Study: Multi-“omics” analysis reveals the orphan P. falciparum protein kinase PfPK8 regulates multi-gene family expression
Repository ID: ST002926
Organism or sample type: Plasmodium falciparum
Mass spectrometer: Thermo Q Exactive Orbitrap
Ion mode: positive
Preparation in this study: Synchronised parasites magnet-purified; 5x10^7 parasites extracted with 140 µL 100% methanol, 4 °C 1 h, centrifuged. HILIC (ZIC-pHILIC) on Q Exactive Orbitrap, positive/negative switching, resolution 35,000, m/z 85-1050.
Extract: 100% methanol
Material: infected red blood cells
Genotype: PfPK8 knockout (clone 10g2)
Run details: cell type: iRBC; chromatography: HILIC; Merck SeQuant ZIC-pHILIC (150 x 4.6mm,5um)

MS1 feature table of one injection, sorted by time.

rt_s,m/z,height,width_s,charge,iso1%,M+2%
15,340.303,3.1e5,29,-,-,-
25,343.306,1.6e5,116,-,-,-
26,340.225,2.7e5,21,-,-,-
34,340.215,2.7e5,7,-,-,-
38,340.203,1.7e5,39,-,-,-
39,100.112,1.2e5,14,-,-,-
50,453.276,1.9e5,18,-,-,-
51,340.216,3.8e5,10,-,-,-
52,276.728,1.2e6,211,-,-,-
52,100.112,1.3e5,15,-,-,-
53,130.966,4.0e5,6,-,-,-
53,132.965,1.7e5,7,-,-,-
53,196.133,1.3e5,6,-,-,-
54,340.315,1.6e5,12,-,-,-
55,340.224,2.1e5,14,-,-,-
57,340.303,2.5e5,16,2,47,-
66,340.216,3.2e5,10,-,-,-
66,340.315,1.9e5,7,2,42,-
81,340.225,2.7e5,22,-,-,-
81,127.075,1.3e5,23,-,-,-
85,340.315,1.6e5,15,-,-,-
85,100.112,1.3e5,17,-,-,-
93,453.290,1.2e5,16,-,-,-
97,340.205,1.6e5,11,2,41,-
99,374.237,1.3e5,50,-,-,-
99,100.112,1.2e5,25,-,-,-
121,340.304,2.8e5,8,2,42,-
123,453.276,1.6e5,57,-,-,-
128,340.315,1.9e5,21,-,-,-
128,113.060,1.6e5,33,-,-,-
128,100.112,1.2e5,18,-,-,-
146,181.122,1.4e5,81,-,-,-
167,340.225,2.1e5,20,-,-,-
180,130.050,2.0e5,152,-,-,-
186,340.315,1.4e5,8,-,-,-
190,146.081,2.4e5,171,-,-,-
190,270.728,1.9e5,32,-,-,-
194,347.248,1.4e5,4,-,-,-
194,193.095,1.3e5,96,-,-,-
205,340.303,3.3e5,5,2,41,-
206,340.204,1.7e5,4,-,-,-
207,101.071,3.9e5,144,-,-,-
207,115.075,1.9e5,73,-,-,-
207,227.677,1.3e5,14,-,-,-
207,100.112,1.3e5,9,-,-,-
207,133.086,1.3e5,62,-,-,-
208,816.703,1.2e5,14,-,-,-
210,1001.758,2.1e5,21,-,-,-
210,1014.776,1.4e5,6,-,-,-
210,1018.801,1.2e5,6,-,-,-
211,1052.789,2.8e5,7,-,-,-
211,815.696,2.4e5,21,-,-,-
211,1024.753,1.4e5,6,1,64,-
211,1059.839,1.2e5,10,-,-,-
212,87.615,3.4e5,5,-,-,-
212,85.284,2.9e5,7,-,-,-
212,1055.807,2.5e5,8,-,-,-
212,87.951,2.5e5,4,-,-,-
212,872.769,1.8e5,12,-,-,-
212,270.315,1.3e5,50,-,-,-
212,899.789,1.2e5,22,-,-,-
214,88.287,3.8e5,6,-,-,-
214,823.545,1.8e5,8,-,-,-
214,87.391,1.5e5,3,-,-,-
215,843.592,8.7e5,13,-,-,-
215,801.551,2.5e5,12,-,-,-
216,818.587,1.1e6,15,-,-,-
216,797.531,7.5e5,14,-,-,-
216,85.060,3.4e5,5,-,-,-
216,629.547,2.5e5,7,-,-,-
216,623.503,2.5e5,11,1,50,-
216,88.060,2.3e5,8,-,-,-
216,770.503,2.3e5,10,-,-,-
216,85.170,2.1e5,18,-,-,-
216,580.528,2.0e5,6,-,-,-
216,803.562,1.9e5,15,-,-,-
216,191.638,1.6e5,11,-,-,-
216,806.589,1.5e5,6,-,-,-
217,771.516,1.2e6,15,-,-,-
217,779.563,1.2e6,14,-,-,-
217,721.500,3.0e5,14,-,-,-
217,651.534,2.5e5,11,-,-,-
217,795.515,2.3e5,14,1,77,-
217,788.600,2.0e5,5,-,-,-
218,625.517,1.1e6,15,1,50,-
218,87.391,3.2e5,5,-,-,-
219,828.572,3.2e5,7,-,-,-
219,88.399,1.9e5,15,-,-,-
220,87.616,1.1e6,14,-,-,-
220,745.501,9.0e5,12,1,44,-
220,591.534,8.8e5,17,1,33,-
220,85.284,8.7e5,13,-,-,-
220,88.175,8.1e5,14,-,-,-
220,772.518,7.7e5,12,-,-,-
220,549.487,7.1e5,18,1,44,-
220,802.559,6.9e5,13,-,-,-
220,597.486,6.6e5,12,-,-,-
220,87.951,6.2e5,14,-,-,-
220,589.518,5.6e5,16,1,56,-
220,90.506,5.2e5,8,-,-,-
